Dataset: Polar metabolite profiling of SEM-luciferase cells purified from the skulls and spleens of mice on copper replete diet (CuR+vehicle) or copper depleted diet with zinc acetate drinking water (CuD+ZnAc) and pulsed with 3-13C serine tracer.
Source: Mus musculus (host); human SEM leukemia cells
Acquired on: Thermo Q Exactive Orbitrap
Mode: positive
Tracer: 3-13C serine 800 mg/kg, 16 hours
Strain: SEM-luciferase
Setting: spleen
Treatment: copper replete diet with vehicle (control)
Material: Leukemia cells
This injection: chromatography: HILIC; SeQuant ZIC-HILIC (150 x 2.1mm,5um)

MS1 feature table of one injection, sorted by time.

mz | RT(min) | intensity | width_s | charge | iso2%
461.181 | 6.80 | 1.8e5 | 13 | - | -
90.014 | 6.80 | 1.7e5 | 9 | - | -
242.170 | 6.80 | 1.7e5 | 44 | - | -
206.100 | 6.80 | 1.6e5 | 20 | - | -
156.101 | 6.80 | 1.6e5 | 32 | - | -
112.075 | 6.82 | 2.3e5 | 46 | - | -
116.074 | 6.84 | 3.4e5 | 32 | - | -
200.127 | 6.84 | 1.4e5 | 22 | - | -
209.075 | 6.84 | 1.2e5 | 15 | - | -
224.110 | 6.85 | 4.0e5 | 16 | - | -
366.121 | 6.85 | 3.6e5 | 25 | - | -
213.014 | 6.85 | 2.6e5 | 15 | - | -
833.086 | 6.85 | 2.0e5 | 15 | - | -
114.110 | 6.85 | 2.0e5 | 49 | - | -
328.096 | 6.85 | 1.9e5 | 38 | - | -
116.076 | 6.85 | 1.7e5 | 9 | - | -
272.118 | 6.85 | 1.6e5 | 13 | - | -
90.012 | 6.85 | 1.4e5 | 9 | - | -
230.171 | 6.85 | 1.3e5 | 22 | - | -
204.085 | 6.87 | 1.2e6 | 38 | - | -
291.012 | 6.87 | 6.6e5 | 35 | - | -
209.001 | 6.87 | 5.2e5 | 25 | - | -
272.992 | 6.87 | 4.6e5 | 21 | - | -
203.066 | 6.87 | 4.5e5 | 23 | - | -
246.175 | 6.87 | 4.5e5 | 17 | - | -
114.091 | 6.87 | 4.3e5 | 85 | - | -
538.027 | 6.87 | 4.2e5 | 12 | - | -
344.075 | 6.87 | 3.3e5 | 16 | - | -
340.971 | 6.87 | 2.8e5 | 23 | - | -
158.096 | 6.87 | 2.4e5 | 164 | - | -
506.224 | 6.87 | 2.2e5 | 83 | - | -
752.484 | 6.87 | 2.0e5 | 43 | - | -
145.099 | 6.87 | 2.0e5 | 18 | - | -
280.153 | 6.87 | 1.8e5 | 25 | - | -
468.360 | 6.87 | 1.7e5 | 39 | - | -
216.193 | 6.87 | 1.6e5 | 21 | - | -
779.489 | 6.87 | 1.4e5 | 8 | - | -
489.332 | 6.87 | 1.3e5 | 16 | - | -
362.104 | 6.89 | 1.5e6 | 12 | 1 | -
296.120 | 6.89 | 1.2e6 | 87 | - | -
350.105 | 6.89 | 6.0e5 | 13 | - | -
609.974 | 6.89 | 5.4e5 | 9 | 1 | -
75.055 | 6.89 | 4.3e5 | 67 | - | -
227.209 | 6.89 | 2.9e5 | 77 | - | -
168.065 | 6.89 | 2.0e5 | 78 | - | -
245.188 | 6.89 | 2.0e5 | 51 | - | -
288.157 | 6.89 | 1.9e5 | 21 | - | -
334.020 | 6.89 | 1.8e5 | 13 | - | -
797.593 | 6.89 | 1.6e5 | 15 | - | -
120.011 | 6.89 | 1.6e5 | 14 | - | -
709.482 | 6.89 | 1.6e5 | 31 | - | -
796.510 | 6.89 | 1.5e5 | 7 | - | -
565.022 | 6.91 | 1.1e6 | 14 | 1 | -
253.098 | 6.91 | 9.3e5 | 83 | - | -
171.112 | 6.91 | 9.3e5 | 88 | - | -
401.092 | 6.91 | 6.1e5 | 25 | - | -
362.952 | 6.91 | 6.0e5 | 22 | - | -
171.185 | 6.91 | 6.0e5 | 87 | - | -
472.211 | 6.91 | 3.7e5 | 36 | - | -
193.053 | 6.91 | 3.6e5 | 21 | - | -
515.057 | 6.91 | 3.3e5 | 14 | - | -
714.945 | 6.91 | 2.4e5 | 22 | - | -
298.991 | 6.91 | 2.4e5 | 30 | - | -
326.075 | 6.91 | 2.1e5 | 7 | - | -
560.009 | 6.91 | 2.1e5 | 5 | - | -
621.407 | 6.91 | 1.8e5 | 33 | - | -
222.109 | 6.91 | 1.4e5 | 25 | - | -
140.010 | 6.93 | 9.0e5 | 15 | - | -
636.969 | 6.93 | 7.1e5 | 14 | - | -
285.004 | 6.93 | 6.6e5 | 21 | - | -
203.102 | 6.93 | 5.0e5 | 25 | - | -
296.994 | 6.93 | 4.6e5 | 35 | - | -
438.075 | 6.93 | 2.1e5 | 12 | - | -
537.038 | 6.93 | 2.0e5 | 7 | - | -
136.112 | 6.93 | 1.9e5 | 17 | - | -
325.021 | 6.93 | 1.8e5 | 10 | - | -
188.127 | 6.93 | 1.6e5 | 15 | - | -
156.138 | 6.93 | 1.6e5 | 26 | - | -
364.120 | 6.93 | 1.4e5 | 12 | - | -
770.572 | 6.93 | 1.3e5 | 9 | - | -
115.050 | 6.93 | 1.2e5 | 22 | - | -
212.210 | 6.95 | 5.3e5 | 91 | - | -
138.054 | 6.95 | 5.1e5 | 52 | - | -
354.067 | 6.95 | 4.4e5 | 10 | - | -
229.953 | 6.95 | 4.3e5 | 21 | - | -
211.945 | 6.95 | 3.7e5 | 17 | - | -
304.990 | 6.95 | 3.2e5 | 20 | - | -
428.106 | 6.95 | 3.0e5 | 16 | - | -
97.076 | 6.95 | 2.5e5 | 5 | - | -
383.084 | 6.95 | 1.9e5 | 18 | - | -
640.976 | 6.95 | 1.9e5 | 13 | - | -
98.071 | 6.95 | 1.8e5 | 5 | - | -
324.994 | 6.97 | 4.9e5 | 21 | - | -
181.008 | 6.97 | 4.6e5 | 24 | - | -
241.027 | 6.97 | 3.8e5 | 10 | - | -
382.059 | 6.97 | 3.6e5 | 14 | - | -
155.010 | 6.97 | 2.9e5 | 37 | - | -
569.029 | 6.97 | 1.9e5 | 13 | - | -
157.133 | 6.97 | 1.7e5 | 37 | - | -
165.995 | 6.97 | 1.6e5 | 14 | - | -
